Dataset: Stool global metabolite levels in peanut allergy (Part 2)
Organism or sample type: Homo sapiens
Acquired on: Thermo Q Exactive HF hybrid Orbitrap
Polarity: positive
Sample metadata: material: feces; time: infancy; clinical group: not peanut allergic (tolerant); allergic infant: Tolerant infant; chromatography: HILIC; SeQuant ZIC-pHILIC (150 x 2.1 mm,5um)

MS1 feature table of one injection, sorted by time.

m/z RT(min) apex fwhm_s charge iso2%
228.087 5.91 1.5e5 19 - -
201.148 5.91 1.2e5 10 - -
214.091 5.91 1.2e5 26 - -
320.180 5.91 1.2e5 59 - -
312.164 5.91 1.1e5 24 - -
100.040 5.91 1.0e5 20 - -
203.103 5.93 5.6e5 24 - -
134.082 5.93 4.1e5 16 - -
201.147 5.93 1.4e5 16 - -
189.077 5.95 1.5e5 12 - -
180.069 5.95 1.2e5 17 - -
282.135 5.95 1.2e5 26 - -
178.054 5.97 4.4e5 21 - -
230.102 5.97 2.0e5 39 - -
170.093 5.97 1.9e5 21 - -
228.086 5.97 1.6e5 27 - -
294.255 5.97 1.1e5 41 - -
246.134 5.99 5.0e5 17 1 -
236.184 5.99 4.5e5 75 - -
208.064 5.99 1.8e5 22 - -
248.113 5.99 1.4e5 30 - -
282.132 5.99 1.4e5 30 - -
295.167 5.99 9.7e4 33 - -
313.152 6.01 1.8e5 29 - -
132.066 6.01 1.8e5 7 - -
236.112 6.01 1.6e5 23 - -
217.108 6.01 1.1e5 17 - -
137.071 6.01 1.0e5 7 - -
198.077 6.01 9.9e4 33 - -
251.106 6.04 5.9e5 16 - -
118.087 6.04 3.8e5 53 - -
280.128 6.04 1.7e5 27 - -
134.027 6.04 1.4e5 12 - -
320.183 6.04 1.1e5 48 - -
189.171 6.04 1.0e5 21 - -
189.096 6.04 1.0e5 15 - -
229.119 6.06 5.8e5 22 - -
182.082 6.06 2.1e5 38 - -
280.130 6.06 1.7e5 39 - -
262.117 6.06 1.5e5 24 - -
180.066 6.06 1.4e5 26 - -
142.087 6.06 1.2e5 16 - -
218.103 6.06 1.1e5 30 - -
246.134 6.08 4.6e5 15 1 -
161.101 6.08 1.4e5 28 - -
227.103 6.08 1.3e5 9 - -
198.077 6.08 1.2e5 48 - -
134.082 6.11 2.8e5 5 - -
190.050 6.11 1.8e5 25 - -
184.097 6.11 1.5e5 29 - -
276.133 6.11 1.4e5 30 - -
191.128 6.11 1.2e5 24 - -
202.108 6.13 5.2e5 30 - -
269.162 6.13 2.9e5 12 - -
282.141 6.13 2.1e5 28 - -
262.120 6.13 1.9e5 23 - -
273.061 6.13 1.7e5 18 - -
226.128 6.13 1.7e5 16 - -
139.018 6.13 1.6e5 13 - -
134.028 6.13 1.6e5 15 - -
99.045 6.13 1.5e5 24 - -
279.135 6.15 2.7e5 30 - -
290.170 6.15 2.4e5 65 - -
204.110 6.15 1.9e5 14 - -
317.180 6.15 1.6e5 56 - -
199.097 6.15 1.4e5 37 - -
218.103 6.15 1.3e5 11 - -
188.038 6.15 1.1e5 14 - -
271.160 6.15 1.0e5 22 - -
408.236 6.15 1.0e5 22 - -
232.117 6.15 1.0e5 29 - -
211.083 6.15 1.0e5 12 - -
269.106 6.15 9.9e4 25 - -
224.102 6.15 9.7e4 42 - -
270.133 6.17 5.7e5 26 - -
230.158 6.17 2.5e5 17 - -
286.177 6.17 2.0e5 44 - -
289.086 6.17 2.0e5 17 - -
313.149 6.17 2.0e5 32 - -
289.084 6.17 1.9e5 19 - -
283.138 6.17 1.9e5 29 - -
199.108 6.17 1.8e5 32 - -
188.080 6.17 1.1e5 14 - -
88.022 6.17 1.1e5 13 - -
201.124 6.17 1.1e5 29 - -
256.083 6.17 1.1e5 16 - -
222.088 6.17 1.0e5 20 - -
191.103 6.17 9.6e4 11 - -
222.123 6.20 1.7e5 21 - -
240.109 6.20 9.7e4 18 - -
251.107 6.22 3.7e5 10 - -
170.056 6.22 3.0e5 14 - -
167.092 6.22 1.7e5 12 - -
258.109 6.22 1.3e5 15 - -
99.045 6.22 1.2e5 10 - -
438.247 6.22 1.1e5 12 - -
282.143 6.24 2.7e5 40 - -
233.113 6.24 2.6e5 29 - -
265.123 6.24 1.6e5 25 - -
81.045 6.24 1.4e5 18 - -
243.102 6.24 1.3e5 22 - -
421.182 6.24 1.0e5 17 - -
220.059 6.26 2.3e5 13 - -
283.141 6.26 1.6e5 30 - -
189.077 6.26 1.4e5 16 - -
74.061 6.28 4.3e5 14 - -
265.148 6.28 3.6e5 10 - -
182.082 6.28 2.7e5 44 - -
261.165 6.28 2.6e5 25 - -
408.232 6.28 1.5e5 23 - -
288.124 6.28 1.1e5 25 - -
247.111 6.30 5.8e5 32 - -
223.108 6.30 4.7e5 18 - -
290.172 6.30 2.6e5 46 1 -
189.027 6.30 1.7e5 15 - -
224.113 6.30 1.7e5 19 - -
438.242 6.30 1.4e5 17 - -
317.183 6.30 1.2e5 36 - -
294.253 6.30 1.1e5 38 - -
374.226 6.30 1.1e5 35 - -
312.152 6.30 1.0e5 26 - -
226.228 6.30 9.8e4 17 - -
200.092 6.32 5.2e5 34 - -
184.072 6.32 3.8e5 19 - -
233.114 6.32 3.2e5 24 - -
126.055 6.32 2.3e5 32 - -
180.102 6.32 2.1e5 15 - -
184.097 6.32 1.9e5 12 - -
225.124 6.32 1.6e5 26 - -
265.120 6.32 1.5e5 24 - -
312.190 6.32 1.5e5 48 - -
373.283 6.32 1.4e5 49 - -
243.133 6.32 1.2e5 26 - -
329.141 6.32 1.2e5 28 - -
90.092 6.32 1.1e5 24 - -
421.177 6.32 9.7e4 26 - -
176.071 6.34 3.9e5 14 - -
123.041 6.34 9.9e4 20 - -
258.118 6.36 1.4e5 8 - -
124.040 6.38 1.7e5 14 - -
115.051 6.38 1.5e5 6 - -
231.084 6.38 1.3e5 33 - -
226.228 6.38 1.1e5 8 - -
170.056 6.38 1.1e5 5 - -
355.174 6.38 9.9e4 9 - -
167.085 6.38 9.6e4 14 - -
253.119 6.40 2.9e5 28 - -
146.981 6.40 2.0e5 60 - -
253.068 6.40 1.8e5 16 - -
139.018 6.40 1.7e5 36 - -
312.193 6.40 1.6e5 38 - -
141.066 6.40 1.5e5 9 - -
288.122 6.40 1.5e5 21 - -
268.126 6.40 1.5e5 19 - -
226.129 6.40 1.4e5 8 - -
245.095 6.40 1.4e5 21 - -
228.097 6.40 1.4e5 21 - -
355.171 6.40 1.1e5 14 - -
252.243 6.40 1.1e5 23 - -
247.149 6.40 1.0e5 31 - -
137.059 6.42 4.7e5 16 - -
241.117 6.42 4.7e5 24 - -
136.090 6.42 2.4e5 12 - -
136.033 6.42 2.2e5 10 - -
214.107 6.42 1.8e5 25 - -
245.096 6.42 1.5e5 19 - -
231.114 6.42 1.4e5 15 - -
131.070 6.42 1.2e5 5 - -
292.128 6.42 9.7e4 9 - -
171.149 6.45 4.7e5 33 - -
135.102 6.45 4.6e5 54 - -
230.048 6.45 3.2e5 17 - -
253.117 6.45 2.8e5 22 - -
204.123 6.45 2.1e5 22 - -
152.071 6.45 1.9e5 22 - -
214.091 6.45 1.6e5 63 - -
253.066 6.45 1.6e5 16 - -
272.159 6.45 1.6e5 25 - -
306.143 6.45 1.3e5 26 - -
347.191 6.45 1.3e5 25 - -
213.107 6.45 1.1e5 16 - -
231.113 6.45 1.1e5 27 - -
254.122 6.45 1.0e5 49 - -
260.093 6.45 1.0e5 13 - -
128.071 6.47 5.5e5 30 - -
349.159 6.47 1.5e5 34 - -
306.146 6.47 1.4e5 29 - -
351.177 6.47 1.1e5 50 - -
208.119 6.47 1.1e5 47 - -
142.062 6.47 1.1e5 15 - -
261.165 6.47 1.1e5 8 - -
136.034 6.50 2.2e5 18 - -
240.107 6.50 1.5e5 35 - -
272.162 6.50 1.2e5 36 - -
373.279 6.50 1.2e5 53 - -
185.110 6.50 1.1e5 9 - -
130.087 6.52 1.3e5 25 - -
216.106 6.52 1.0e5 7 - -
90.056 6.54 5.7e5 20 - -
240.109 6.54 2.0e5 17 - -
